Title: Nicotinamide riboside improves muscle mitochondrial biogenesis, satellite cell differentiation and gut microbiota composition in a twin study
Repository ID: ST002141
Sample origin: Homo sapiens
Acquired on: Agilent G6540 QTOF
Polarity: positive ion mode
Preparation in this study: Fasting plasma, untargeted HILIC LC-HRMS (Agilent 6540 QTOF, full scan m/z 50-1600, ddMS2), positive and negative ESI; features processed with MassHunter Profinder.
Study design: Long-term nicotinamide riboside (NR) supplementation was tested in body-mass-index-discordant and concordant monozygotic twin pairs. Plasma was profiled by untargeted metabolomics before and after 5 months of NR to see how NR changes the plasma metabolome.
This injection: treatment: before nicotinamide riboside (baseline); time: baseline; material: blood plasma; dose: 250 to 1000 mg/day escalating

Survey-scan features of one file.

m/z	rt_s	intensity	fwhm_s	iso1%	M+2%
174.124	253	9.2e2	6	-	-
208.134	253	6.8e2	12	-	-
246.110	253	6.8e2	6	-	-
222.113	253	4.5e2	10	-	-
338.141	253	4.3e2	7	-	-
496.339	254	8.8e2	4	-	-
226.024	254	6.6e2	6	-	-
149.060	254	2.4e3	4	19	-
258.109	254	1.8e3	3	-	-
103.054	254	1.4e3	2	-	-
312.155	254	9.6e2	4	-	-
141.102	254	6.2e2	9	-	-
243.206	254	4.6e2	6	-	-
828.530	255	1.0e3	4	-	-
210.050	255	8.7e2	5	-	-
210.160	255	7.5e2	8	-	-
126.066	255	7.0e2	3	-	-
300.198	255	5.5e2	5	-	-
107.049	255	4.3e2	3	-	-
484.409	255	4.3e2	9	-	-
364.308	255	4.3e2	6	-	-
311.312	256	9.5e2	4	-	-
537.536	256	9.3e2	33	-	-
312.229	256	9.1e2	3	-	-
358.096	256	4.2e2	11	-	-
362.079	257	1.6e3	4	-	-
129.102	257	1.3e3	13	-	-
372.348	257	4.8e2	10	-	-
122.081	257	1.0e3	10	-	-
276.194	257	5.6e2	10	-	-
384.348	258	1.3e3	10	-	-
212.143	258	9.7e2	9	-	-
658.508	258	7.7e2	25	-	-
199.129	258	6.7e2	13	-	-
266.104	258	4.9e2	11	-	-
122.058	258	4.2e2	6	-	-
172.097	258	1.4e3	6	-	-
394.165	258	1.0e3	4	-	-
378.321	258	7.0e2	4	-	-
435.178	258	5.4e2	9	-	-
80.948	258	4.2e2	13	-	-
337.143	259	1.5e3	15	27	-
794.548	259	1.0e3	4	44	-
408.180	259	8.4e2	10	-	-
222.097	259	7.2e2	6	-	-
447.204	259	7.0e2	2	-	-
495.238	259	6.8e2	2	-	-
289.292	259	5.7e2	4	-	-
364.142	259	5.7e2	9	-	-
225.130	259	4.1e2	4	-	-
154.097	259	4.1e2	5	-	-
281.114	260	8.9e2	2	-	-
473.137	260	6.6e2	9	-	-
445.128	260	5.5e2	3	-	-
322.282	260	4.8e2	7	-	-
252.207	260	4.1e2	6	-	-
313.155	260	4.1e2	5	-	-
266.223	260	6.8e2	25	-	-
598.255	260	5.4e2	4	-	-
410.347	260	4.2e2	11	-	-
130.065	261	2.2e3	4	13	-
227.079	261	2.0e3	3	-	-
170.060	261	1.3e3	4	-	-
142.065	261	1.2e3	4	-	-
265.036	261	1.1e3	3	-	-
157.076	261	1.0e3	3	-	-
446.135	261	8.9e2	7	-	-
432.119	261	8.0e2	5	-	-
541.232	261	8.0e2	4	-	-
491.107	261	7.4e2	2	-	-
666.192	261	6.3e2	2	-	-
447.136	261	6.2e2	4	-	-
402.099	261	5.8e2	3	-	-
485.205	261	5.0e2	4	-	-
118.065	261	2.7e3	4	-	-
249.062	261	2.6e3	4	-	-
117.058	261	1.8e3	2	-	-
115.054	261	1.5e3	4	-	-
375.099	261	1.4e3	15	-	-
247.049	261	1.1e3	2	-	-
475.134	261	8.9e2	4	-	-
218.093	261	7.2e2	4	-	-
702.164	261	6.6e2	2	-	-
350.111	261	5.9e2	10	-	-
220.063	261	5.0e2	7	-	-
454.209	261	5.0e2	4	-	-
119.068	261	4.7e2	2	-	-
196.146	261	4.1e2	4	-	-
346.071	261	4.0e2	10	-	-
176.129	262	2.7e3	5	21	-
115.087	262	1.9e3	4	-	-
156.113	262	9.1e2	17	-	-
136.075	262	8.7e2	4	-	-
196.023	262	7.9e2	7	-	-
430.160	262	6.1e2	21	-	-
867.547	262	5.6e2	4	56	-
253.054	262	5.1e2	2	-	-
170.129	262	4.9e2	10	-	-
222.109	263	7.3e2	6	-	-
520.061	263	6.0e2	4	-	-
